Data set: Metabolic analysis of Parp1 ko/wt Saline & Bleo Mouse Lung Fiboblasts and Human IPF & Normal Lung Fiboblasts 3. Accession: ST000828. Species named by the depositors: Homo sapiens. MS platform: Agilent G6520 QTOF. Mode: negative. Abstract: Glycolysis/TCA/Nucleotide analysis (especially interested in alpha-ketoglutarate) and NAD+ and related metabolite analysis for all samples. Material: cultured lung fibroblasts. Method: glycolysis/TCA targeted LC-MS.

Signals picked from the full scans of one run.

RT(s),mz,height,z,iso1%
1174,368.757,1.1e3,-,-
1175,206.869,1.2e3,-,-
1175,344.792,8.4e2,-,-
1176,134.939,1.2e3,-,-
1176,119.134,1.1e3,-,-
1176,261.055,9.6e2,-,-
1176,254.960,8.8e2,-,-
1177,232.920,2.0e3,-,-
1178,308.882,9.5e2,-,-
1178,230.851,8.4e2,-,-
1179,132.940,3.2e3,-,-
1179,173.959,1.2e3,-,-
1179,256.233,1.2e3,-,-
1179,259.023,1.2e3,-,-
1180,344.032,7.8e2,-,-
1181,108.901,2.1e3,-,-
1181,248.880,1.4e3,-,-
1181,310.793,1.1e3,-,-
1182,310.796,1.0e3,-,-
1184,236.861,1.7e3,-,-
1184,92.928,9.5e2,-,-
1184,152.940,9.2e2,-,-
1186,254.885,9.7e2,-,-
1188,230.913,2.0e3,-,-
1188,248.877,1.3e3,-,-
1189,256.236,1.3e3,-,-
1189,344.800,7.9e2,-,-
1190,116.970,1.9e3,-,-
1190,158.988,1.1e3,-,-
1190,114.979,1.1e3,-,-
1190,270.866,1.0e3,-,-
1191,210.914,2.3e3,-,-
1191,115.075,1.0e3,-,-
1191,294.822,8.3e2,-,-
1191,285.100,8.1e2,-,-
1192,171.135,9.6e2,-,-
1192,114.982,9.5e2,-,-
1193,368.757,9.7e2,-,-
1195,214.939,9.3e2,-,-
1196,256.234,1.4e3,-,-
1196,286.837,9.3e2,-,-
1196,499.947,8.5e2,-,-
1197,448.002,1.0e3,-,-
1197,501.938,1.0e3,-,-
1198,537.908,1.6e3,-,-
1198,270.867,1.1e3,-,-
1198,261.059,8.8e2,-,-
1198,294.898,7.8e2,-,-
1199,241.216,1.1e3,-,-
1199,368.843,8.3e2,-,-
1200,170.907,1.4e3,-,-
1200,441.038,1.3e3,-,-
1200,152.938,1.1e3,-,-
1202,259.013,1.2e3,-,-
1204,170.905,1.1e3,-,-
1205,284.266,9.8e2,-,-
1205,158.985,9.5e2,-,-
1206,270.932,1.9e3,-,-
1206,143.106,9.0e2,-,-
1206,330.897,8.1e2,-,-
1208,220.887,1.2e3,-,-
1208,294.819,9.4e2,-,-
1208,306.845,8.0e2,-,-
1209,286.839,9.9e2,-,-
1209,254.964,8.2e2,-,-
1209,253.216,7.9e2,-,-
1211,785.978,1.3e3,-,-
1212,256.235,1.4e3,-,-
1212,284.841,8.8e2,-,-
1212,171.102,8.3e2,-,-
1213,299.006,8.8e2,-,-
1213,230.848,7.9e2,-,-
1214,984.004,1.2e3,-,-
1214,304.777,1.2e3,-,-
1215,168.912,1.9e3,-,-
1215,192.901,1.6e3,-,-
1215,959.993,1.6e3,-,-
1216,188.902,1.5e3,-,-
1219,308.886,1.1e3,-,-
1219,176.046,7.9e2,-,-
1221,984.011,1.0e3,-,-
1221,285.100,8.6e2,-,-
1223,369.001,1.0e3,-,-
1223,344.028,9.2e2,-,-
1223,406.950,8.6e2,-,-
1225,281.248,1.4e3,-,-
1227,339.993,1.1e3,-,-
1227,452.873,8.5e2,-,-
1228,310.798,1.1e3,-,-
1230,450.876,1.4e3,-,-
1231,360.969,1.6e3,-,-
1231,967.992,8.7e2,-,-
1231,299.002,8.3e2,-,-
1232,308.889,1.2e3,-,-
1232,194.944,1.0e3,-,-
1233,306.851,8.4e2,-,-
1234,259.021,1.3e3,-,-
1235,261.057,1.0e3,-,-
1236,807.988,2.4e3,-,-
1236,256.237,1.4e3,-,-
1236,286.838,1.1e3,-,-
1236,285.097,1.0e3,-,-
1236,961.002,8.3e2,-,-
1237,176.983,1.5e3,-,-
1237,304.779,1.0e3,-,-
1237,306.773,9.3e2,-,-
1238,248.877,1.6e3,-,-
1238,110.898,1.5e3,-,-
1238,983.995,1.0e3,-,-
1238,302.780,8.4e2,-,-
1241,249.034,1.6e3,-,-
1241,248.880,1.5e3,-,-
1241,270.870,1.4e3,-,-
1241,170.907,1.2e3,-,-
1241,206.868,1.1e3,-,-
1241,142.999,8.0e2,-,-
1242,270.932,2.2e3,-,-
1242,310.795,1.1e3,-,-
1243,344.799,1.0e3,-,-
1244,246.888,2.1e3,-,-
1244,353.031,1.3e3,-,-
1245,442.014,1.3e3,-,-
1245,346.795,7.8e2,-,-
1249,230.849,9.9e2,-,-
1250,190.896,8.2e2,-,-
1251,236.860,1.8e3,-,-
1251,114.979,9.5e2,-,-
1251,306.848,8.1e2,-,-
1252,344.802,1.0e3,-,-
1253,286.833,8.8e2,-,-
1253,259.018,8.0e2,-,-
1254,959.990,1.5e3,-,-
1254,286.908,1.1e3,-,-
1254,134.938,1.0e3,-,-
1255,230.912,1.8e3,-,-
1255,158.988,8.3e2,-,-
1256,143.105,8.5e2,-,-
1256,171.102,8.3e2,-,-
1257,248.878,1.4e3,-,-
1261,308.879,1.3e3,-,-
1262,173.002,3.2e3,-,-
1262,344.801,8.8e2,-,-
1263,119.135,1.2e3,-,-
1264,382.547,9.4e2,-,-
1268,330.900,8.0e2,-,-
1269,338.987,9.1e2,-,-
1270,270.873,1.3e3,-,-
1270,114.925,1.2e3,-,-
1270,304.776,1.0e3,-,-
1270,308.875,9.9e2,-,-
1270,306.851,8.6e2,-,-
1271,426.019,2.5e3,-,-
1271,463.976,1.3e3,-,-
1271,294.821,8.6e2,-,-
1273,142.999,9.2e2,-,-
1275,325.017,9.6e2,-,-
1275,284.266,9.1e2,-,-
1275,230.851,8.1e2,-,-
1276,229.013,1.1e3,-,-
1276,261.058,1.1e3,-,-
1278,134.938,9.3e2,-,-
1278,253.215,8.1e2,-,-
1279,232.924,3.3e3,-,-
1279,173.001,3.0e3,-,-
1279,188.902,1.7e3,-,-
1279,157.124,1.4e3,-,-
1279,194.946,1.4e3,-,-
1279,206.868,1.2e3,-,-
1279,308.882,1.0e3,-,-
1280,249.036,1.8e3,-,-
1280,827.985,1.0e3,-,-
1280,984.008,8.7e2,-,-
1280,299.004,8.2e2,-,-
1280,115.076,8.1e2,-,-
1281,284.844,1.5e3,-,-
1282,174.954,2.0e3,-,-
1282,208.934,1.2e3,-,-
1283,230.854,8.5e2,-,-
1283,306.851,8.4e2,-,-
1285,261.056,1.0e3,-,-
1286,325.019,8.6e2,-,-
1289,173.002,3.1e3,-,-
1290,176.983,1.5e3,-,-
1290,310.798,7.8e2,-,-
1293,236.861,1.3e3,-,-
1294,230.849,8.7e2,-,-
1295,281.246,1.0e3,-,-
1295,755.983,8.2e2,-,-
1296,114.925,1.1e3,-,-
1297,306.847,1.1e3,-,-
1299,170.908,1.1e3,-,-
1299,286.837,8.5e2,-,-
1300,170.906,1.3e3,-,-
1301,134.936,7.9e2,-,-
1303,229.011,1.3e3,-,-
1303,194.946,9.4e2,-,-
1303,573.034,8.2e2,-,-
1304,535.082,2.1e3,2,42
1304,230.853,8.0e2,-,-
1305,554.058,1.2e3,-,-
